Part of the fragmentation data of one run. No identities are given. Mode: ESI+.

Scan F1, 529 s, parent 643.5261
313.2738/11.8
314.2772/11.7
341.3051/24.1
342.3085/27.4
369.3376/8.5
370.3408/14.8
607.5702/2.7
608.5698/100.0
626.5843/5.7
643.5252/4.4

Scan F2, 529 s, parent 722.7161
59.0633/3.8
327.0739/1.3
453.2225/3.4
579.3627/8.0
663.4552/1.3
664.6524/1.1
687.6125/1.1
705.4998/100.0
722.7145/24.6

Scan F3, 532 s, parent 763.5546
59.0639/2.5
88.1130/9.0
101.1110/0.8
184.0733/2.8
185.0703/0.9
264.2740/0.8
292.3027/1.1
447.3613/2.2
578.5043/1.1
578.5212/3.2
578.5441/0.9
647.5319/0.8
647.5678/0.8
655.5533/0.6
658.6421/5.0
658.6745/0.8
676.6633/3.0
745.5841/2.4
763.5590/100.0

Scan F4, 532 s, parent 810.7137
184.0728/19.9
433.3487/4.4
493.4175/5.7
519.4435/9.1
521.4437/6.5
521.4679/16.3
523.4756/43.3
537.4516/16.6
547.4664/5.6
547.4896/7.8
549.4858/16.0
565.4838/20.3
575.5262/5.1
577.5191/8.1
625.5046/6.1
690.5428/4.6
750.5920/4.3
750.6246/11.6
775.6911/7.9
793.5539/4.5
793.6871/11.1
810.7148/100.0

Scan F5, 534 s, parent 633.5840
252.2689/9.8
253.2725/7.5
264.2690/100.0
265.2722/78.4
282.2798/16.0
283.2843/12.1
368.3914/2.7
369.3918/3.7
603.6288/10.9
615.6267/47.8
631.6129/3.4

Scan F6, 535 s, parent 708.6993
59.0628/14.4
264.2690/1.3
265.2537/1.1
381.2988/6.0
409.3315/36.7
437.3602/1.5
465.3938/0.9
493.4244/1.2
521.4582/0.7
551.3319/0.6
603.5369/21.0
607.3957/0.5
631.5673/3.4
632.6321/6.3
650.6444/1.8
663.4487/1.1
691.5848/1.9
706.4366/0.8
708.6947/100.0

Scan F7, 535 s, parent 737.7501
88.1127/25.1
264.2685/3.0
431.2763/0.7
602.6033/0.7
614.6240/1.9
632.6337/20.4
650.6450/7.0
702.5742/1.6
702.6024/0.8
720.5192/8.4
735.3726/1.0
735.4221/0.6
737.7494/100.0

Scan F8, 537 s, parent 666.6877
59.0626/10.3
291.2607/2.7
311.3008/3.8
339.2871/11.4
341.3065/19.8
365.3055/7.7
367.3194/10.6
383.3311/4.9
384.3671/2.2
410.3878/2.0
551.5076/19.1
608.6291/3.8
608.6711/2.4
610.4135/6.5
631.5683/58.3
631.6155/3.3
648.5874/1.9
648.6599/12.3
648.6822/1.9
649.5767/4.4
649.6122/3.4
666.6861/100.0

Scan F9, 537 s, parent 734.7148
59.0629/7.5
184.0734/46.5
381.3132/4.3
435.3396/4.7
435.3611/5.9
437.3640/6.4
463.3776/11.5
465.3999/3.8
491.4124/12.2
493.4356/4.7
519.4429/13.5
547.4686/7.4
549.4905/4.4
633.6293/3.3
635.6553/3.0
657.5453/2.8
657.5897/4.4
660.6134/4.4
669.3492/3.6
717.4977/2.7
717.5889/3.8
734.7151/100.0

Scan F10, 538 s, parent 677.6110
264.2653/13.0
265.2708/6.1
290.2820/6.6
291.2939/2.3
292.2983/4.2
293.3020/7.1
311.2545/1.9
313.2861/2.3
339.2928/8.2
341.3047/5.5
367.3259/4.4
369.3935/4.6
395.3445/6.5
395.3670/4.8
423.3812/9.4
579.5420/4.4
585.5670/2.6
629.6469/2.2
641.6415/11.8
659.6075/82.6
659.6514/100.0
677.6157/97.1

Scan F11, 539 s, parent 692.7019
59.0631/5.6
279.2944/1.9
301.1394/15.3
302.1483/9.0
341.3022/2.1
341.3213/1.1
369.3383/1.8
391.3210/2.3
413.2684/31.0
414.2727/46.3
551.4888/0.9
577.5223/24.6
656.6764/1.3
657.3776/1.1
657.5798/5.4
657.6278/0.9
674.6561/1.6
674.6884/2.9
675.5228/2.1
675.5894/1.8
675.6317/2.1
692.7057/100.0

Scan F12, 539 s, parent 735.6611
59.0625/49.6
88.1146/10.3
102.1289/16.3
184.0736/100.0
185.0812/14.6
410.3286/19.1
435.3455/28.3
436.3556/35.8
464.3880/28.9
492.4110/27.6
518.4213/22.4
519.4511/15.6
520.4365/20.9
520.4590/7.8
548.4652/16.0
550.4817/15.5
610.2610/22.2
630.5544/9.7
634.6436/33.0
634.6723/18.3
658.5999/28.6
718.6027/28.7

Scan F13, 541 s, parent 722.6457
121.1007/1.9
135.1163/2.0
149.1319/2.2
163.1479/1.8
177.1631/4.0
189.1627/1.7
203.1791/2.9
205.1588/1.9
217.1942/3.4
229.1953/2.2
245.1898/10.2
247.2060/2.0
273.2216/2.2
341.2882/1.8
397.2746/2.5
398.2800/2.0
405.3549/3.5
423.3623/49.0
687.6163/14.3
705.4955/1.8
705.6226/6.9
722.6425/100.0

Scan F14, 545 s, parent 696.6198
340.2929/1.8
341.2966/2.5
369.3084/1.9
395.3062/3.2
395.3411/3.2
397.3263/15.8
423.3570/20.3
425.3846/1.4
577.5171/15.6
581.5455/10.0
591.5207/2.0
605.5449/2.6
634.6423/2.2
652.6677/6.0
660.6415/1.7
661.6083/21.8
678.3762/1.8
678.6714/20.2
679.4335/1.8
679.5722/1.8
679.6094/4.9
696.6276/100.0

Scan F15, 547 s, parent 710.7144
59.0630/4.4
183.1721/1.7
211.2076/1.2
339.2886/1.5
340.2932/1.4
341.2987/1.1
410.3711/1.3
411.3490/12.4
437.3718/1.0
439.3778/40.8
465.3912/30.2
467.4072/26.8
493.4237/100.0
495.4432/1.0
521.4562/29.1
549.4911/2.1
634.6480/1.5
647.6365/1.0
675.6163/16.7
693.6110/2.5
693.6444/1.4
710.7086/34.4

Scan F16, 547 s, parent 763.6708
59.0622/8.1
71.0614/0.7
88.1165/1.2
99.0872/0.7
101.1104/1.6
184.0729/13.4
185.0777/2.3
186.0775/1.6
357.1959/1.0
494.4334/1.4
546.4736/2.1
578.5204/8.5
622.5010/2.6
646.6512/5.4
703.5960/0.9
746.6552/2.9
761.1743/1.9
763.6658/100.0

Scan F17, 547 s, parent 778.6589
116.1466/2.2
193.0133/2.2
209.0108/2.8
221.0479/13.8
237.0345/1.4
461.2894/5.1
473.3298/23.4
489.3188/2.7
491.3391/3.0
637.5047/3.3
701.5724/1.9
713.5874/2.0
725.5983/5.0
725.6244/4.1
731.5937/1.2
743.6199/84.2
760.6337/1.2
760.6572/1.1
761.5872/1.1
761.6276/8.7
761.6791/4.8
778.6571/100.0

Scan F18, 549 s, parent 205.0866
57.0714/1.1
65.0410/3.2
78.9488/1.2
93.0342/4.5
119.9718/1.9
121.0272/6.3
122.9438/2.6
143.0728/1.0
144.0791/1.0
146.0590/1.5
149.0219/100.0
163.9691/10.1
169.9621/1.1
170.9656/3.1
186.9995/1.2
187.9965/2.4
188.0726/2.1
205.0864/3.2

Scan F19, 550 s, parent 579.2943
301.1412/100.0
579.2951/16.4

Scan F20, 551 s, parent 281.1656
93.0342/1.0
121.0288/3.0
122.0301/2.8
123.0333/3.4
149.0236/56.9
150.0261/82.0
151.0283/100.0
205.0880/2.9
206.0878/7.8
207.0927/21.3
281.1659/27.6

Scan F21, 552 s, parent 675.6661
360.3517/24.5
640.6272/100.0
658.6398/4.1
675.6649/10.7

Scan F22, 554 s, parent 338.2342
59.0634/100.0
60.0626/13.9
60.0850/25.4
84.0806/8.0
97.1002/3.7
101.0612/5.0
102.0932/10.1
149.0231/18.2
169.0911/3.2
195.0439/7.0
254.1839/7.9
255.1243/2.0
255.1434/4.0
256.2606/10.0
279.0440/4.2
279.1442/2.1
279.1679/6.2
296.2037/2.1
296.2328/2.1
303.3036/11.9
321.2018/4.5
321.3321/2.2

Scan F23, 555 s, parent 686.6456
149.0231/9.0
167.0331/1.5
201.1680/1.7
205.0856/2.0
215.1752/1.4
243.2097/1.5
257.2265/1.7
259.2426/1.2
261.1451/1.8
279.1584/10.9
287.2712/1.5
320.3301/3.5
363.3272/3.6
369.3488/19.8
387.3574/1.5
391.2842/31.1
635.3854/1.7
649.5192/1.7
651.6050/100.0
668.6362/3.0
680.6179/4.5
686.6494/52.9

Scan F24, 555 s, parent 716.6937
59.0627/20.1
575.4884/2.2
575.5106/1.8
601.5217/1.3
609.2648/0.9
699.4979/0.6
699.5917/2.0
714.4169/0.8
716.6933/100.0

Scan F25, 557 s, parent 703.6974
184.0719/12.2
605.5309/0.6
640.6345/1.2
701.3252/1.5
701.3794/0.5
701.4766/0.5
703.6971/100.0

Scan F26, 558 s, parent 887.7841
258.2215/0.5
276.2328/1.3
560.4675/0.7
577.5194/34.6
586.4855/0.9
587.4548/0.7
588.4982/24.4
605.5547/0.8
614.5168/10.7
852.6940/0.5
852.7319/0.8
870.7509/2.3
884.8815/0.5
887.7735/100.0

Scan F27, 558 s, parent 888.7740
233.1882/1.4
339.2887/1.4
547.4697/1.6
549.4884/1.3
571.4745/3.2
573.4854/1.9
575.5002/17.3
577.5180/6.8
578.5174/11.3
588.4942/4.1
589.4855/30.5
591.4963/3.9
601.5207/3.3
603.5333/23.2
605.5444/1.0
614.5121/1.6
615.5193/4.5
617.5143/11.8
835.7243/1.3
853.7269/22.8
871.7365/14.3
888.7704/100.0

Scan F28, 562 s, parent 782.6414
146.9834/13.7
167.0676/31.4
184.0739/69.5
262.2535/91.6
339.2954/13.5
477.3348/20.6
483.4417/16.1
495.4305/20.2
495.4534/14.4
500.4814/53.5
502.5011/17.3
509.4684/18.1
577.5182/38.7
599.5065/78.9
641.5490/16.5
723.4971/100.0
747.6255/27.8
747.6705/35.6
765.6021/29.9
765.6306/55.4
765.6795/19.2
765.7216/13.5

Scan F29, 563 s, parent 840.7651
313.2726/2.2
521.4621/6.9
522.4434/1.6
523.4736/7.5
549.4906/89.3
551.5033/98.2
553.5137/4.2
565.4751/1.4
566.4758/4.8
567.4951/8.5
577.5163/4.9
577.5408/1.7
579.5340/2.4
655.5640/2.8
763.5089/5.2
775.5162/1.6
775.5680/1.7
782.6024/1.5
805.7302/15.5
823.7460/21.0
838.0823/1.5
840.7570/100.0

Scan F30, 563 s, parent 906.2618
59.0620/0.8
207.0318/0.9
221.0831/3.2
281.0496/4.2
295.1054/0.9
341.0169/3.7
355.0698/9.4
400.9863/0.8
415.0492/0.8
429.0898/14.6
503.0952/1.1
503.1140/1.0
577.5284/0.8
588.5131/0.8
589.5184/0.8
603.5278/2.2
605.5536/0.8
629.5269/1.0
651.1241/0.9
871.7794/1.2
889.2307/0.8
906.2571/100.0

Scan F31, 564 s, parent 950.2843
59.0610/4.0
891.6588/1.8
950.2953/100.0

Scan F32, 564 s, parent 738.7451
59.0638/7.7
433.2718/4.7
439.3783/30.0
453.3983/3.8
465.3888/13.7
467.4083/43.2
468.4086/7.1
493.4239/60.8
495.4442/19.8
496.4556/5.1
497.4386/8.4
507.4427/7.7
507.4597/6.9
521.4561/70.1
523.4757/6.3
535.4735/4.7
549.4817/10.1
680.6425/5.3
703.5674/12.5
703.6476/13.8
721.6011/4.7
738.7421/100.0

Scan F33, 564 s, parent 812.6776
184.0736/3.0
197.0805/8.6
285.2411/0.9
311.2449/1.0
441.2845/0.9
467.4116/15.9
491.4124/0.8
539.4272/1.1
567.4436/4.0
595.4554/1.3
595.4799/2.9
623.5096/1.1
627.5363/5.6
671.4984/1.1
699.5206/0.9
713.5502/1.3
754.5533/1.0
777.6202/1.1
794.7412/1.0
795.6109/3.4
795.6444/8.6
812.6683/100.0

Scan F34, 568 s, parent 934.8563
59.0625/13.4
88.1128/6.5
339.2897/9.3
475.3742/5.0
493.3886/7.9
577.5217/8.3
601.5199/87.3
603.5361/100.0
617.5163/62.5
643.5267/4.4
743.6201/5.5
757.6336/16.2
865.7617/5.4
881.7606/11.5
883.7751/72.6
899.7714/26.1
931.8374/4.7

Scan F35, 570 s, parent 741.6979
440.3833/24.7
441.3853/37.0
442.3831/19.3
466.4019/10.2
467.4058/26.9
468.4080/49.2
469.4165/61.9
470.4173/46.0
493.4308/11.6
494.4301/48.8
495.4320/70.2
496.4350/88.9
497.4451/28.7
498.4484/19.7
521.4633/11.5
522.4566/43.7
523.4618/100.0
524.4673/99.7
550.4899/9.1
551.4965/18.9
552.4982/29.7
724.6431/8.9

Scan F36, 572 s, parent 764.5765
183.1744/1.2
209.1893/1.1
237.2209/2.9
265.2534/1.1
311.2574/1.3
465.3947/50.1
467.4090/4.4
491.4099/7.2
493.4248/100.0
519.4414/45.3
521.4564/70.1
523.4735/1.5
547.4719/66.6
549.4883/12.4
575.5035/20.7
603.5346/3.5
747.6503/8.1
762.2367/2.5

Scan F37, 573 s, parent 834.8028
88.1123/24.6
285.2478/1.7
313.2714/2.0
339.2874/4.0
517.4290/1.9
521.4546/11.2
534.4832/3.7
535.4315/3.4
535.4838/8.2
547.4719/14.1
549.4863/100.0
551.5059/4.8
561.4484/2.2
563.4647/2.6
571.4733/2.8
575.5029/16.5
577.5184/5.9
589.4771/2.5
603.5338/2.9
817.6816/3.9
817.7354/13.9
832.0661/1.9

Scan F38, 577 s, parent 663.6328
340.2924/1.1
383.1415/5.8
439.2044/15.5
495.2655/48.9
551.3246/48.5
607.3873/68.0
628.5399/0.9
661.3366/1.5
663.6287/100.0

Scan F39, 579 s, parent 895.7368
549.4877/1.1
550.4935/1.5
575.5056/1.4
576.5042/2.9
577.5198/29.4
578.5237/54.5
579.5323/1.9
580.5344/2.2
595.5235/1.2
596.5303/1.5
603.5338/7.2
604.5389/15.5
605.5486/2.2
606.5514/5.4
613.4885/1.2
621.5367/0.6
622.5500/0.7
860.7779/17.6
878.7909/13.0
895.7423/100.0

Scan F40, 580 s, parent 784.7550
184.0733/4.0
236.2377/1.6
262.2578/0.7
264.2693/19.9
280.2630/1.2
502.4996/17.4
507.4313/0.8
508.4454/0.5
725.5271/0.6
784.7546/100.0

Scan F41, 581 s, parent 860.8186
88.1128/2.9
259.2054/2.2
285.2438/2.8
311.2596/3.7
313.2752/5.5
339.2896/11.9
543.4426/1.7
547.4693/4.3
549.4879/100.0
561.4512/8.2
569.4584/3.7
573.4937/2.1
575.5032/29.8
577.5192/83.4
587.4687/5.5
589.4825/3.3
603.5322/5.3
615.4971/2.5
677.5388/1.9
799.7317/1.5
825.6979/11.5
843.7070/33.4

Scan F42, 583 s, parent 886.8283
88.1124/3.0
259.2055/1.8
311.2576/3.5
339.2894/14.6
549.4885/1.9
569.4567/4.0
573.4887/3.6
575.5033/88.8
577.5216/2.0
587.4691/16.3
597.4866/1.9
601.5193/17.7
603.5352/100.0
604.5391/4.7
615.4974/4.0
703.5499/1.8
731.5853/2.0
851.7153/11.7
868.7849/2.2
869.7219/36.4
883.9216/1.6

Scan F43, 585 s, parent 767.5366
183.1734/1.5
211.2042/2.9
212.2080/1.0
237.2211/1.0
265.2516/1.1
467.4087/38.1
468.4129/54.2
493.4246/14.7
494.4283/25.2
495.4404/38.1
496.4435/61.6
521.4557/59.0
522.4590/100.0
523.4688/3.4
524.4750/6.9
549.4868/36.1
550.4907/80.1
577.5181/1.1
578.5230/3.7
750.6693/5.8
765.2417/2.9
767.5345/1.5

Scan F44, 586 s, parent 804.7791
266.2837/2.5
284.2944/4.6
302.3056/2.2
504.5144/5.5
505.4247/7.0
507.4402/5.5
519.4401/4.4
522.5239/53.5
533.4562/12.7
535.4718/1.9
540.5350/23.2
547.4697/6.1
548.5379/2.3
549.4877/3.8
559.4722/1.9
561.4867/6.3
566.5511/2.4
573.4870/1.9
575.5058/2.9
786.7703/25.2
787.6841/2.0
804.7714/100.0

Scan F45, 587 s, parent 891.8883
88.1129/10.9
339.2903/1.1
522.5249/1.6
573.4891/1.1
574.4921/1.9
575.5020/1.4
576.5043/3.1
577.5174/4.4
578.5234/6.4
591.5007/4.6
592.4985/10.5
593.5083/2.0
603.5346/6.4
604.5385/15.1
617.5133/1.0
618.5146/3.1
619.5290/1.3
786.7711/0.9
804.7836/7.2
856.7439/1.9
874.7606/5.1
891.8848/100.0

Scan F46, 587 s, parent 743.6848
123.1201/0.6
212.2078/1.2
239.2363/0.8
240.2415/0.6
467.4055/2.4
468.4106/8.6
469.4143/14.5
470.4162/10.9
495.4485/2.1
496.4460/12.3
497.4452/23.2
498.4487/18.5
523.4788/1.2
524.4760/6.6
525.4796/15.0
526.4813/14.3
552.5076/1.0
553.5090/3.0
554.5178/2.6
602.5193/3.0
743.6837/100.0

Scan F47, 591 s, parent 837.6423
88.1129/48.6
89.1164/5.6
299.1915/2.2
313.2761/5.3
314.2864/3.0
523.4686/19.0
524.4731/36.6
546.4590/4.4
549.4893/11.9
550.4916/18.1
551.5038/46.0
552.5063/100.0
564.4598/4.1
564.4860/3.7
577.5170/10.3
578.5221/14.9
587.4667/3.2
652.5566/3.3
820.7117/9.5
820.7369/4.1
835.0686/2.2
837.6476/52.5

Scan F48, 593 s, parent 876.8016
88.1138/1.1
102.1283/13.3
339.2901/0.5
551.5009/0.9
575.5020/2.2
576.4959/0.6
577.5178/11.0
578.5200/1.5
579.5421/0.6
589.5255/0.6
593.5197/0.6
594.5168/2.1
603.5339/7.3
604.5417/0.6
620.5341/0.6
813.7910/0.8
858.8295/0.5
859.7563/0.7
876.7933/100.0

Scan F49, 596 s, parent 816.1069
184.0726/29.0
250.2535/19.3
264.2727/12.7
265.2647/16.7
495.4436/14.7
516.5140/95.5
517.4198/28.9
517.4429/16.7
521.4722/15.1
523.4808/17.3
543.4423/26.2
545.4555/24.0
547.4707/100.0
549.4821/75.3
551.4979/24.7
573.5032/24.0
575.5107/16.4
577.5229/19.7
630.5759/12.9
631.5640/27.0
798.7901/40.7
799.6778/28.3

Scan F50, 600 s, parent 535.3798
149.1324/1.7
173.1335/1.7
181.0858/1.8
189.1625/1.7
195.1143/1.7
197.0800/25.0
203.1827/1.6
209.0808/1.3
217.1983/2.0
231.1012/1.9
237.1105/2.1
263.1224/1.5
271.2347/1.1
285.2523/1.4
325.2913/1.4
355.2284/1.2
485.3399/1.2
503.3656/2.8
507.3843/2.3
517.3512/1.3
517.3785/2.9
535.3772/100.0

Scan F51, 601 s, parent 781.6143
197.0815/34.7
481.4240/34.6
482.4292/55.7
496.4450/25.5
507.4426/40.6
508.4453/85.2
509.4604/44.4
510.4569/95.8
521.4573/33.3
522.4576/61.8
523.4725/17.7
524.4750/45.2
535.4700/42.1
536.4752/100.0
537.4855/27.1
538.4927/53.0
549.4857/21.1
550.4915/53.0
552.5084/25.1
563.5005/15.1
564.5120/37.9
781.6118/96.5

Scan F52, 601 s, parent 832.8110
311.2581/2.8
339.2890/3.0
521.4559/4.6
533.4562/75.0
535.4725/37.2
547.4727/58.2
549.4863/7.7
550.5557/14.9
559.4719/6.2
561.4872/100.0
563.5032/5.6
568.5655/5.5
573.4875/13.6
575.5037/38.1
577.5190/11.1
587.5037/11.1
589.5191/25.1
601.5181/10.1
603.5334/11.4
814.8011/7.3
815.7101/15.4
832.8206/3.6

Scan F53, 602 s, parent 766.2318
133.0846/1.4
265.2508/2.0
285.2396/2.1
291.2272/1.4
339.2820/8.8
467.3746/1.8
467.4079/19.1
493.4247/27.2
495.4383/36.9
521.4529/35.8
521.4746/13.3
523.4702/23.7
549.4804/32.1
549.5226/2.9
577.5164/4.9
625.5151/100.0
625.5619/5.8
749.4789/2.2
749.5076/13.4

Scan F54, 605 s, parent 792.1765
493.4152/72.5
493.4453/10.0
495.4432/40.1
519.4364/23.1
519.4666/15.4
521.4565/89.9
521.4886/56.5
523.4739/61.0
547.4550/15.8
547.4683/31.6
547.4929/50.0
549.4772/55.4
549.4968/26.0
575.4885/40.5
575.5206/37.8
577.5085/100.0
651.5168/17.2
651.5529/17.2

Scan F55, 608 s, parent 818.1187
211.2049/4.7
285.2460/7.3
495.4423/16.7
518.5345/7.3
519.4250/3.7
519.4452/36.4
521.4534/31.5
523.4612/32.0
545.4644/33.9
547.4730/89.2
547.5114/2.5
549.4514/5.0
549.4911/100.0
549.5187/26.4
551.4850/7.6
551.5148/2.5
573.4709/19.3
573.5038/23.2
575.4872/75.3
577.5078/42.6
603.5193/26.4
800.7437/6.1

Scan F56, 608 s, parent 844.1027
233.1894/10.2
265.2719/4.0
311.2496/3.6
313.2734/7.5
339.2907/7.0
495.4510/5.4
521.4503/16.7
523.4735/16.7
545.4548/37.1
547.4729/19.2
549.4863/21.5
571.4660/6.6
571.4822/15.5
573.4857/28.2
575.5035/59.7
577.5170/100.0
599.5052/7.2
601.5529/3.7
603.5378/14.8
627.5497/3.6
827.7072/16.8
842.0713/6.4

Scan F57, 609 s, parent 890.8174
88.1133/39.8
575.5062/1.2
577.5190/60.2
578.5201/0.7
579.5311/1.6
591.4993/3.1
603.5330/12.5
605.5489/8.5
617.5106/1.5
873.7491/8.5
887.9509/1.0
890.8108/100.0

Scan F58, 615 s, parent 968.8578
88.1130/10.3
264.2682/0.6
573.4911/1.0
575.5028/3.3
577.5176/3.5
578.5181/0.7
579.5253/0.6
601.5173/0.8
603.5344/3.4
631.5703/0.6
951.8014/2.3
965.7441/0.6
968.8578/100.0

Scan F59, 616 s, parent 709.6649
81.0741/8.3
88.1164/13.0
95.0828/3.6
109.1011/11.2
147.1154/6.7
161.1250/4.7
163.1541/9.4
175.1455/12.2
184.0721/17.5
325.2955/6.7
340.2824/5.1
340.2954/6.8
341.2785/5.1
341.3018/27.3
369.3471/33.7
370.3593/100.0
409.3799/14.9
410.3589/7.5
410.4034/47.0
692.6112/4.9
692.6465/9.7
692.6650/29.2

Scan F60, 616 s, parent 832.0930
123.1115/2.4
221.0887/6.5
281.0522/3.7
341.0144/4.0
355.0727/38.9
523.4599/5.0
524.4719/20.1
529.5062/5.0
532.5311/10.1
547.4770/5.1
548.5310/5.1
549.4951/100.0
549.5265/2.6
575.4838/7.9
575.5083/15.8
577.5100/14.5
577.5287/5.3
603.5226/9.4
603.5436/32.3
604.5534/8.1

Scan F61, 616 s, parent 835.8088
535.4731/61.9
536.4763/100.0
537.4866/7.9
538.4919/14.5
547.4709/3.6
548.4766/6.2
549.4886/25.4
550.4921/47.3
561.4884/20.4
562.4926/42.3
563.5043/37.0
564.5071/74.3
575.5054/19.8
576.5079/42.6
577.5187/11.5
578.5237/27.4
589.5168/10.9
590.5237/25.6
592.5376/4.8
603.5339/6.7
604.5380/18.6
818.7311/10.8

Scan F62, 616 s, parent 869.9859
88.1135/100.0
89.1162/32.7
523.4753/31.8
551.5035/27.2
552.4917/25.4
571.5039/14.8
601.4947/15.1
603.5526/34.1
627.5386/15.5
866.9295/13.6

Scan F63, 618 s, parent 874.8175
237.2225/2.0
265.2538/4.0
311.2587/1.2
339.2905/2.8
547.4721/1.5
549.4861/1.2
550.4909/2.6
551.4965/2.8
573.4871/1.5
573.6729/1.7
574.4919/3.6
575.5024/100.0
577.5146/2.7
578.5235/1.3
579.5241/1.4
601.5135/2.3
603.5339/69.2
604.5414/4.1
605.5421/5.3
839.7458/1.8
857.7601/15.5
871.9929/2.8

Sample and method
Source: Homo sapiens
Sample: strain: HuH-7_Lok; material: HuH-7_Lok liver cell line cells; treatment: BSA-oleate; dose: 200 µM oleate for 24 h; genotype: PNPLA3 wild type overexpression; medium: delipidated serum DMEM
Title: Metabolomics Workbench ST000679 - GNPS - Functional genomics study on Non Alcoholic fatty liver disease (NAFLD) - part II
Keywords: Metabolomics Workbench, ST000679, MS analysis
MassIVE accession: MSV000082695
